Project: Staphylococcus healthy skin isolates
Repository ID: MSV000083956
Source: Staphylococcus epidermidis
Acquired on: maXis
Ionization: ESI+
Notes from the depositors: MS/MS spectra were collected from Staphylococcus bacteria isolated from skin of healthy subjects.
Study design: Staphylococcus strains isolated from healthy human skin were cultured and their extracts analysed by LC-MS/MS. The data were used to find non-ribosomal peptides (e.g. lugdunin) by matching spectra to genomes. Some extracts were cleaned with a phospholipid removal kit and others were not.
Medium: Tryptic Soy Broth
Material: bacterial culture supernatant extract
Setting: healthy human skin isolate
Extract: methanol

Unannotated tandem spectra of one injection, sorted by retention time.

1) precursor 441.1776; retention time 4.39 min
#m/z, norm. int.
266.1275, 9999
294.1237, 5932
441.1768, 5200
439.2952, 2259
116.0684, 2066
167.0611, 1784
324.1024, 1694
439.2092, 1631
213.0664, 1527
185.0757, 1348
267.1244, 1348
129.0688, 1078
296.1100, 1078
211.1465, 1040

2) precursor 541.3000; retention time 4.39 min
#m/z, norm. int.
327.1685, 9999
328.1774, 6015
229.1558, 5580
215.1258, 3549
201.0837, 2602
271.1549, 2602
316.1890, 2357
200.1387, 2141
271.1856, 2141
539.2390, 2005
188.1163, 1870
258.1441, 1788
245.1921, 1708
245.9379, 1680

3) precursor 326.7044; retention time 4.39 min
#m/z, norm. int.
244.1307, 9999
185.1647, 9004
169.1311, 7262
175.1139, 4470
325.1039, 4407
184.1561, 4097
244.0996, 4097
185.0660, 4036
267.2650, 4036
183.1526, 3973
112.0837, 3913
178.1472, 3786
206.0529, 3786
275.0949, 3662

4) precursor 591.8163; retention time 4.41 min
#m/z, norm. int.
245.1138, 9999
356.1920, 1242
583.3254, 1207
229.1475, 1135
246.1156, 1094
342.1798, 1029
427.2601, 946
338.1798, 869
308.1830, 804
310.1938, 745
230.1294, 727
343.1781, 721
555.3406, 662
472.2802, 638

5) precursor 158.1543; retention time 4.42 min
#m/z, norm. int.
158.1540, 9999
130.0649, 2069

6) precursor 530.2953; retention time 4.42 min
#m/z, norm. int.
229.1547, 9999
530.2948, 2978
183.1521, 2296
116.0713, 1708
326.2253, 1479
267.1583, 1290
254.0844, 1271
241.1643, 1252
399.1773, 1252
237.1358, 1233
199.1234, 1177
323.1248, 1119
116.0563, 1100
397.1561, 1081

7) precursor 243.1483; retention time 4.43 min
#m/z, norm. int.
243.1484, 9999
214.1129, 1488
215.1122, 782
133.1028, 655
120.0833, 527
185.1076, 468
148.0174, 442
159.0910, 442
221.0351, 383
130.0915, 374
228.1274, 357
86.0907, 340
158.1490, 315
213.0990, 272

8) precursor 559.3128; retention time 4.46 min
#m/z, norm. int.
559.3118, 9999
271.1793, 8647
541.3012, 7304
327.1717, 6987
260.1652, 6537
218.1542, 5815
215.1236, 3527
542.3060, 3193
272.1728, 2768
345.1784, 2529
299.1739, 1981
360.1895, 1472
328.1721, 1262
219.1508, 1013

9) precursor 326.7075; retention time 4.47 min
#m/z, norm. int.
175.1079, 9999
311.2296, 3393
112.0759, 3335
244.1274, 1937
269.2221, 1282
185.1664, 735
213.1652, 713
285.2954, 517
283.2430, 488
273.1977, 481
267.2585, 401
197.1383, 386
293.2108, 379
198.1290, 371

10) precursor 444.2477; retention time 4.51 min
#m/z, norm. int.
327.1701, 9999
271.1799, 6093
215.1179, 3091
229.1500, 2622
299.1778, 2475
328.1793, 1921
444.2433, 1564
116.0693, 1527
302.1620, 1207
245.1188, 1084
117.0735, 923
297.1428, 923
390.3062, 887
236.1341, 875

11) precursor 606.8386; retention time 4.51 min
#m/z, norm. int.
344.1814, 9999
259.1796, 6567
342.1815, 5151
583.3174, 3086
199.1082, 3054
227.1065, 2964
345.1873, 1991
229.1550, 1885
455.2626, 1763
230.1229, 1565
314.1781, 1413
360.1888, 1413
584.3279, 1383
235.1153, 1261

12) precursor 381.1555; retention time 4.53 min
#m/z, norm. int.
381.1570, 9999
105.0347, 1915
231.1207, 925
120.0714, 573
229.1281, 547
214.0999, 528
244.1250, 436
227.1091, 424
301.1196, 424
279.0898, 391
163.0612, 378
379.1364, 378
336.2432, 371
352.2676, 371

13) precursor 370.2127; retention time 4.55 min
#m/z, norm. int.
229.1553, 9999
273.1339, 8637
301.1312, 3896
206.0533, 1455
230.1572, 1398
188.0471, 1278
183.1432, 1174
302.1326, 857
274.1378, 836
178.0647, 821
211.1494, 540
86.0941, 478
132.1013, 436
259.1280, 359

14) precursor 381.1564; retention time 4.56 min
#m/z, norm. int.
381.1583, 9999
105.0324, 4521
273.1393, 3091
158.0754, 1966
335.1559, 1770
361.1962, 1742
229.1544, 1714
319.0579, 1686
359.6981, 1658
375.1742, 1601
274.1789, 1573
175.0766, 1545
341.3349, 1461
349.1759, 1293

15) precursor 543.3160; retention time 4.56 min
#m/z, norm. int.
543.3181, 9999
298.1783, 4345
218.1533, 4245
181.1005, 1924
215.1412, 1311
153.1016, 877
299.1859, 868
273.1901, 738
219.1675, 653
280.1600, 622
244.1741, 595
283.1734, 483
229.1565, 474
181.0741, 456

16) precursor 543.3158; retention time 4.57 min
#m/z, norm. int.
543.3192, 9999
298.1774, 3921
218.1521, 1822
329.1868, 1418
153.1005, 992
244.1569, 793
215.1404, 739
169.0757, 647
299.1789, 637
396.2128, 637
181.0993, 609
255.1285, 545
200.1438, 507
396.2498, 491

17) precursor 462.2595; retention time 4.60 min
#m/z, norm. int.
218.1539, 9999
444.2467, 5137
271.1811, 4962
327.1742, 3807
260.1642, 3767
229.1575, 2081
345.1813, 1826
272.1808, 1801
173.0772, 1472
299.1765, 1409
242.1577, 1282
445.2590, 1282
327.1184, 1117
219.1568, 939

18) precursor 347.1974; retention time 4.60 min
#m/z, norm. int.
347.1974, 9999
218.1539, 9120
219.1640, 1733
162.0940, 985
287.1052, 599
245.1713, 493
184.9272, 457
223.1618, 451
148.1087, 439
284.2331, 427
214.1543, 410
150.0951, 386
197.0978, 386
245.0749, 386

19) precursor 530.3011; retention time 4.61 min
#m/z, norm. int.
229.1542, 9999
530.3057, 2431
230.1722, 1474
284.1439, 1329
369.1194, 1312
230.1377, 1296
344.1686, 1232
86.0990, 1183
199.1407, 1135
124.0368, 1070
506.2638, 1037
147.0736, 1021
305.1759, 1021
350.0109, 956

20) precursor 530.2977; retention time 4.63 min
#m/z, norm. int.
530.2996, 9999
229.1523, 8515
511.2039, 4018
87.0795, 3828
230.1639, 3300
528.2362, 3300
160.0413, 3156
201.1226, 3015
101.0588, 2678
263.1155, 2632
155.0765, 2583
294.1666, 2536
244.1587, 2488
382.1212, 2392

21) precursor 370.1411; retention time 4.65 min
#m/z, norm. int.
370.1364, 9999
324.1317, 4682
167.0597, 3715
352.1281, 3440
306.1183, 2372
229.0660, 1858
256.0682, 1699
353.1335, 1462
235.1077, 1383
198.0959, 1265
230.0666, 1225
237.0749, 1127
213.0677, 1087
157.1359, 1047

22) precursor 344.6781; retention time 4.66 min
#m/z, norm. int.
116.0711, 9999
335.1438, 8222
222.0714, 3017
240.0748, 2031
229.1599, 1935
240.0582, 1701
198.1520, 1625
241.0772, 1566
212.0919, 1393
268.0772, 1393
340.1904, 1393
118.0833, 1373
223.1520, 1354
86.1006, 1315

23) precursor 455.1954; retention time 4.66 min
#m/z, norm. int.
280.1464, 9999
455.1944, 5488
308.1452, 3300
324.0924, 2494
215.1389, 2423
336.2375, 1592
344.1718, 1592
211.1371, 1544
293.1361, 1544
147.1075, 1520
324.1932, 1520
284.1555, 1449
229.1397, 1378
240.0944, 1306

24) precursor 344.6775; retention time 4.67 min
#m/z, norm. int.
116.0727, 9999
335.1486, 8969
336.1593, 5000
231.1102, 2905
222.0312, 2832
240.0695, 2832
255.1124, 2719
132.0851, 2646
93.0717, 2463
282.1967, 2463
186.8257, 2427
224.1071, 2206
120.0683, 2169
310.2335, 2169

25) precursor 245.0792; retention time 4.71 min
#m/z, norm. int.
245.1287, 9999
245.0963, 3042
244.2279, 2834
245.0473, 1459

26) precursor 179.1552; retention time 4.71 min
#m/z, norm. int.
120.0831, 9999

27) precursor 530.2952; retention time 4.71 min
#m/z, norm. int.
229.1557, 9999
235.1465, 4580
530.2928, 3083
245.1256, 2524
481.0692, 1589
223.0819, 1565
528.2632, 1518
485.3414, 1495
176.0947, 1426
380.1534, 1426
207.1352, 1378
341.1576, 1378
271.1649, 1332
252.1347, 1308

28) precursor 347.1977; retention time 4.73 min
#m/z, norm. int.
218.1573, 9999
347.1960, 6518
219.1550, 2048
345.2647, 805
274.1908, 626
192.1103, 608
239.1370, 590
109.0978, 501
190.1267, 501
199.1111, 501
220.1650, 492
210.1392, 429
227.1729, 429
323.0966, 394

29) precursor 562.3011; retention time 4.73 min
#m/z, norm. int.
344.1807, 9999
295.1636, 6479
227.1050, 4047
472.2488, 3637
244.1314, 3181
246.1329, 3083
199.1081, 2868
120.0786, 2795
199.1398, 2795
217.1355, 2651
229.1142, 2289
326.1711, 2096
167.1223, 1783
455.2660, 1734

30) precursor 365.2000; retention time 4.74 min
#m/z, norm. int.
365.1986, 9999
105.0713, 7328
254.1205, 2553
197.0914, 2462
254.0889, 2102
349.2522, 2012
116.0713, 1921
321.0834, 1921
268.0701, 1711
216.1247, 1621
327.1367, 1501
303.0049, 1471
336.0743, 1411
198.0875, 1351

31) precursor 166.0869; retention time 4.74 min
#m/z, norm. int.
143.9956, 9999
125.9884, 8872
166.0897, 8445
120.0738, 8305
162.0123, 6056

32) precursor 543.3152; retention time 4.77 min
#m/z, norm. int.
543.3167, 9999
298.1754, 6479
218.1539, 2812
181.0954, 1860
329.1837, 1169
153.1007, 1102
299.1799, 1078
273.1955, 842
219.1601, 630
215.1363, 583
244.1697, 467
301.1970, 466
272.1628, 396
252.1669, 279

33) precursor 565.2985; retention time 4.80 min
#m/z, norm. int.
565.2960, 9999
344.1669, 5058
547.2820, 3225
118.0814, 2988
245.1279, 2751
226.1297, 2722
448.2282, 2573
171.1478, 2367
246.1195, 2337
320.1644, 2307
229.1401, 2190
211.1600, 2071
472.2871, 2012
562.2793, 1982

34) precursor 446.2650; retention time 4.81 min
#m/z, norm. int.
218.1565, 9999
231.0992, 3669
399.1906, 3518
220.1680, 3215
253.1245, 3015
229.1422, 2863
177.1655, 2815
185.1224, 2763
263.1398, 2663
226.0858, 2563
231.1313, 2512
329.1699, 2462
385.2312, 2462
189.1083, 2312

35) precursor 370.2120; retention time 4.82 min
#m/z, norm. int.
229.1558, 9999
273.1367, 5327
301.1244, 3881
274.1332, 1914
230.1590, 1842
206.0522, 1831
183.1538, 1332
86.0939, 1269
132.1017, 999
188.0499, 999
216.9658, 895
102.0556, 853
244.1272, 687
215.1617, 676

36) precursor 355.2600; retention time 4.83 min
#m/z, norm. int.
353.2283, 9999
175.1012, 2505
287.1567, 1764
337.1451, 1717
229.0530, 1461
209.1345, 1322
212.1548, 1183
311.1153, 1183
220.1160, 1137
299.1581, 1114
211.0886, 859
323.1779, 835
257.0535, 487
351.1949, 487

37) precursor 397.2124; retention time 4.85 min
#m/z, norm. int.
231.1512, 9999
175.1046, 3332
203.1582, 3008
215.1424, 2683
215.1657, 2683
147.0905, 2641
235.1093, 2479
205.1833, 2439
207.1124, 2398
220.2215, 2357
321.1055, 2195
273.1447, 1992
369.0425, 1950
369.2205, 1950

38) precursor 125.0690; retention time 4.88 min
#m/z, norm. int.
125.0707, 9999
84.9627, 2048
114.0894, 2048

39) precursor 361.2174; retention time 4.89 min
#m/z, norm. int.
218.1538, 9999
361.2157, 4899
219.1608, 2037
175.1156, 1077
235.1639, 892
244.1319, 825
313.0732, 757
221.1049, 707
262.0804, 707
359.1088, 623
160.0740, 606
359.3279, 606
344.2296, 421
309.1657, 320

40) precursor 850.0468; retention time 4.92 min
#m/z, norm. int.
807.9949, 9999
809.0152, 2468
816.9470, 832
342.1564, 745
807.9180, 695
236.1165, 676
245.9287, 637
216.0953, 627
323.0888, 627
493.3303, 627
451.9030, 597
609.4136, 597
469.2355, 588
472.8429, 588

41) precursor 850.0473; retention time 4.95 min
#m/z, norm. int.
808.0029, 9999
655.9831, 1639
675.9932, 1460
807.8517, 1356
461.8554, 1237
230.1117, 1088
810.0151, 1073
431.9097, 984
116.0744, 954
613.1639, 909
809.0094, 909
219.1040, 894
319.9420, 894
188.1089, 850

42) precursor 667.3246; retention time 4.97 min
#m/z, norm. int.
292.1093, 9999
264.1122, 5937
292.0733, 1781
360.1826, 1781
351.2276, 1688
293.1183, 1234
266.1212, 1211
130.0611, 815
438.1146, 815
361.1938, 698
265.1089, 663
229.1620, 629
195.1322, 605
353.1906, 605

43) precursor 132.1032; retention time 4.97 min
#m/z, norm. int.
132.1013, 9999
86.0939, 2529

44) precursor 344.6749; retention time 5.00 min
#m/z, norm. int.
115.0852, 9999
325.2870, 5424
335.1606, 4656
116.0683, 3926
243.1352, 3764
183.1460, 3563
343.1544, 3440
196.0112, 2712
213.0905, 2591
211.1469, 2509
289.1714, 2471
144.0862, 2106
229.1289, 2065
327.2475, 2065

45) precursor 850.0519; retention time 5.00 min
#m/z, norm. int.
807.9948, 9999
850.0478, 5122
583.9702, 2033
809.0057, 1361
808.9619, 1238
247.0509, 1177
411.9448, 1162
809.0535, 1116
549.1487, 1009
326.1546, 978
451.9717, 978
807.8862, 963
184.1156, 917
621.3727, 917

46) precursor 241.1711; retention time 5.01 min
#m/z, norm. int.
241.1686, 9999
137.1091, 2004
121.1064, 687
217.0705, 665
153.1207, 642
180.9962, 574
225.1266, 563
163.1201, 552
225.0847, 507
122.1025, 450
196.1281, 338

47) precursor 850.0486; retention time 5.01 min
#m/z, norm. int.
808.0059, 9999
850.0428, 5893
675.9753, 2851
543.9742, 1199
808.9757, 1082
215.1246, 1053
227.9281, 994
159.0932, 980
440.8463, 921
231.0811, 877
248.8883, 877
297.9479, 877
428.2285, 877
245.8957, 833

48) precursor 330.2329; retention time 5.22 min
#m/z, norm. int.
130.0488, 9999
148.0613, 7348
183.1774, 1741
102.0573, 1393
307.0447, 1078
312.2179, 1078
259.0751, 895
242.1609, 796
285.2274, 779
312.1883, 779
255.0605, 746
149.0690, 730
292.0257, 680
176.1085, 663

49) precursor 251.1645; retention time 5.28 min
#m/z, norm. int.
251.1657, 9999
122.0823, 1315
177.0943, 1277
224.1457, 1257
195.1021, 1044
86.0979, 928
178.0761, 696
122.1004, 348

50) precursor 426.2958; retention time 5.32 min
#m/z, norm. int.
426.2921, 9999
198.1876, 6933
199.1812, 2768
201.1226, 2450
266.1344, 1793
294.1219, 1454
309.2172, 1434
303.1218, 1255
129.0598, 1235
215.1320, 1155
110.0742, 1075
164.1434, 1056
186.0750, 1056
281.2174, 1036

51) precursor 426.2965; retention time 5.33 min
#m/z, norm. int.
198.1911, 9999
426.2983, 9945
266.1317, 4443
215.1436, 3772
201.1262, 3203
213.0793, 1860
408.3329, 1705
312.1399, 1576
295.1100, 1473
245.1785, 1421
258.1780, 1395
143.1284, 1369
254.2240, 1344
216.1435, 1318

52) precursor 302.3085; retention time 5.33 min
#m/z, norm. int.
104.0550, 9999
278.1070, 9521
265.2153, 8883
284.3018, 7617
183.1564, 6983
210.1088, 6505
261.1530, 6505
283.0566, 6031
183.1376, 5713
300.2146, 5398
173.9623, 3808

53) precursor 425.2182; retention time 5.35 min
#m/z, norm. int.
280.1455, 9999
294.1270, 5683
266.1273, 5380
308.1453, 5380
213.0637, 3891
215.1387, 2766
281.1459, 2734
204.1362, 2553
176.1069, 2219
295.1233, 2158
198.1330, 2005
129.0897, 1885
425.2217, 1732
167.0651, 1642

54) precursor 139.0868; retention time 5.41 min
#m/z, norm. int.
139.0894, 9999
96.0785, 1631
92.0589, 1250
120.0371, 815
120.0730, 761
121.0805, 381

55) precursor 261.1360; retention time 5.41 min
#m/z, norm. int.
261.1384, 9999
183.0927, 1643
184.0779, 639
157.1017, 537
201.0939, 517
156.0076, 477

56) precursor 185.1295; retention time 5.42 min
#m/z, norm. int.
185.1263, 9999
179.9553, 1466
167.0932, 1120

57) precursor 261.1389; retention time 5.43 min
#m/z, norm. int.
261.1389, 9999
183.0876, 1548
253.1354, 975
188.1035, 867
259.1343, 712
183.1696, 696
136.0712, 619
207.2043, 573
237.1270, 449
239.0181, 418
121.9528, 263
121.9804, 232

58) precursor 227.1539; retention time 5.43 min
#m/z, norm. int.
227.1572, 9999
95.0914, 2184
212.1266, 1725
181.0954, 1617
115.9998, 1482
199.1763, 1024
186.0134, 916
147.0692, 862

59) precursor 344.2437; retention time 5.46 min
#m/z, norm. int.
148.0639, 9999
130.0474, 8378
123.1240, 3408
321.0848, 2370
229.1601, 2142
148.0372, 2013
252.1536, 1948
244.1314, 1850
245.1036, 1753
328.3050, 1688
230.1200, 1559
102.0521, 1526
131.0149, 1461
197.1820, 1363

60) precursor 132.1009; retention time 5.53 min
#m/z, norm. int.
132.1002, 9999
87.0975, 1255
90.9010, 447
